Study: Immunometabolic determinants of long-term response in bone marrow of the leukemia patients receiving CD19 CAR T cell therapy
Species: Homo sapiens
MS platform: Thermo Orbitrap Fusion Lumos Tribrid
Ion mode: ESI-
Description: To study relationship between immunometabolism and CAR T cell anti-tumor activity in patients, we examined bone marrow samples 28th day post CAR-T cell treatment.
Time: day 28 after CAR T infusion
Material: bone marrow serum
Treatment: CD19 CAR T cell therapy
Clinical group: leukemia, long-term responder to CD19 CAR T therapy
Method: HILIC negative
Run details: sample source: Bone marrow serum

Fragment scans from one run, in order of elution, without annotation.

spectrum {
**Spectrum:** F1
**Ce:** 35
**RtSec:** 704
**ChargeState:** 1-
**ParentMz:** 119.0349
idx,mz,INTENSITY
1,59.0134,1000
}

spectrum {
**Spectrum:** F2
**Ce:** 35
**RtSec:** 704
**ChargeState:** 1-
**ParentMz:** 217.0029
idx,mz,INTENSITY
1,43.2588,28
2,59.0134,1000
3,60.0168,481
4,60.7758,37
5,84.7689,36
6,91.0947,27
7,98.6312,29
8,124.1822,33
9,127.7767,37
}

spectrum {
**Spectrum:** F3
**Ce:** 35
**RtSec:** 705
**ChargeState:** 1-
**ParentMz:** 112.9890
idx,mz,INTENSITY
1,68.9954,1000
}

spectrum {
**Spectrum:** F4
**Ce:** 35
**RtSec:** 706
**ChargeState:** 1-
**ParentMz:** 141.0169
idx,mz,INTENSITY
1,59.0134,1000
}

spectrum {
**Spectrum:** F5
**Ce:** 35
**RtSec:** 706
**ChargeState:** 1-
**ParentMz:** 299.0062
idx,mz,INTENSITY
1,59.0134,1000
2,68.9953,51
3,89.0208,135
4,112.9850,58
5,129.0007,23
6,174.9917,233
7,217.0021,308
}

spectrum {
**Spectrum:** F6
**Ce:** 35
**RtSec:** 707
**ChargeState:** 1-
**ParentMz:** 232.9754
idx,mz,INTENSITY
1,59.0134,1000
2,154.9467,23
}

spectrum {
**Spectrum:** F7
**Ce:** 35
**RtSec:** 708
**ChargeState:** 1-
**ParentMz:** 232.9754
idx,mz,INTENSITY
1,59.0134,1000
2,60.0169,20
3,87.9823,33
4,131.9724,22
5,177.0915,28
}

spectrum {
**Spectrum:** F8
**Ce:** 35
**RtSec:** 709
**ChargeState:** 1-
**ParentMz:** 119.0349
idx,mz,INTENSITY
1,59.0134,1000
}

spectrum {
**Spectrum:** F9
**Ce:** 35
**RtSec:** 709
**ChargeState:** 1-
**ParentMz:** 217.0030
idx,mz,INTENSITY
1,59.0134,1000
2,174.9917,45
}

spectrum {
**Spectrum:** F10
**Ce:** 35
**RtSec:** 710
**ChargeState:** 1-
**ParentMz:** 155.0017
idx,mz,INTENSITY
1,59.0134,1000
}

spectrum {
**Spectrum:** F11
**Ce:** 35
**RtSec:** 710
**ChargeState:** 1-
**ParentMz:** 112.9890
idx,mz,INTENSITY
1,68.9953,1000
}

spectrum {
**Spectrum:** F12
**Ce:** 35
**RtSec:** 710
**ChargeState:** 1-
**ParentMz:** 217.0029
idx,mz,INTENSITY
1,59.0134,1000
2,60.0168,453
3,159.8111,36
4,175.9953,53
5,184.0689,38
6,214.7517,37
}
